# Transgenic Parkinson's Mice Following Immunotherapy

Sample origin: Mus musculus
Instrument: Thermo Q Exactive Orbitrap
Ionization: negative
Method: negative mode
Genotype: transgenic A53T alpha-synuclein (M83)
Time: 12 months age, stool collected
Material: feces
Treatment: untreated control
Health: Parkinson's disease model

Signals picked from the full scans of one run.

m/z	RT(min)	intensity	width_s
384.850	12.39	1.5e4	4
520.777	12.39	1.4e4	3
941.722	12.42	1.3e4	11
248.986	12.42	1.6e4	25
764.639	12.43	3.0e4	11
248.905	12.43	1.3e4	2
248.973	12.44	5.1e4	10
520.877	12.44	3.2e4	16
792.800	12.44	2.0e4	25
384.915	12.45	4.4e4	28
248.995	12.47	2.7e4	9
248.919	12.47	2.1e4	4
908.778	12.47	1.3e4	46
730.061	12.49	1.6e4	127
384.874	12.49	1.5e4	4
384.895	12.50	1.6e4	35
248.974	12.51	5.7e4	5
808.665	12.55	6.2e4	12
740.677	12.55	1.8e4	12
248.915	12.56	1.9e4	4
248.925	12.56	1.6e4	3
249.006	12.57	1.7e4	13
248.930	12.59	1.6e4	5
248.935	12.60	1.3e4	4
712.839	12.61	1.4e4	248
248.921	12.62	2.6e4	4
248.939	12.64	2.3e4	69
384.858	12.64	1.5e4	9
757.088	12.65	2.5e4	136
745.071	12.65	1.5e4	77
806.650	12.65	1.3e4	9
520.877	12.68	2.3e4	6
672.994	12.69	2.3e4	166
733.149	12.71	2.3e4	125
248.999	12.71	3.0e4	4
520.798	12.74	1.5e4	6
703.024	12.74	1.6e4	131
304.914	12.74	1.4e4	204
401.123	12.75	1.5e4	97
248.915	12.75	1.4e4	2
621.181	12.76	1.3e4	16
749.003	12.77	1.4e4	124
708.117	12.79	2.0e4	136
384.976	12.79	1.4e4	19
520.974	12.79	1.3e4	12
384.860	12.80	1.7e4	4
520.791	12.80	1.4e4	4
720.136	12.80	1.4e4	116
792.800	12.81	1.7e4	30
248.927	12.83	2.2e4	24
248.917	12.83	2.1e4	10
384.851	12.83	1.4e4	8
248.935	12.83	1.8e4	17
765.014	12.83	1.4e4	129
520.778	12.83	1.2e4	8
248.985	12.84	1.6e4	6
988.775	12.87	2.9e4	11
248.921	12.87	4.0e4	8
638.040	12.87	1.8e4	153
249.012	12.87	1.4e4	3
1014.790	12.87	1.3e4	10
767.110	12.89	1.8e4	148
989.778	12.89	1.8e4	11
740.082	12.89	1.4e4	106
745.009	12.90	1.5e4	163
227.014	12.90	1.3e4	19
603.075	12.90	3.6e4	172
709.112	12.90	3.0e4	151
274.960	12.90	1.2e4	34
706.120	12.91	2.0e4	132
520.974	12.92	1.3e4	26
682.083	12.92	1.3e4	51
778.655	12.93	1.8e4	11
747.006	12.93	1.7e4	176
696.099	12.94	1.6e4	139
791.049	12.94	1.4e4	191
714.048	12.95	1.6e4	145
520.877	12.97	2.8e4	9
248.974	12.97	4.9e4	12
685.012	12.97	1.4e4	127
1094.764	12.97	1.2e4	13
385.006	12.98	1.8e4	6
520.788	13.00	2.1e4	15
226.943	13.00	1.5e4	14
639.034	13.00	3.5e4	154
670.997	13.01	3.6e4	181
697.093	13.01	1.9e4	127
635.411	13.01	1.5e4	94
657.140	13.02	6.5e4	172
692.105	13.02	3.1e4	161
675.149	13.02	1.7e4	130
823.685	13.02	1.3e4	9
687.169	13.03	2.3e4	126
673.154	13.04	3.2e4	147
520.877	13.04	2.3e4	5
822.681	13.04	2.2e4	11
748.617	13.04	1.9e4	11
721.130	13.05	3.7e4	131
790.655	13.06	1.8e4	10
632.109	13.06	1.5e4	132
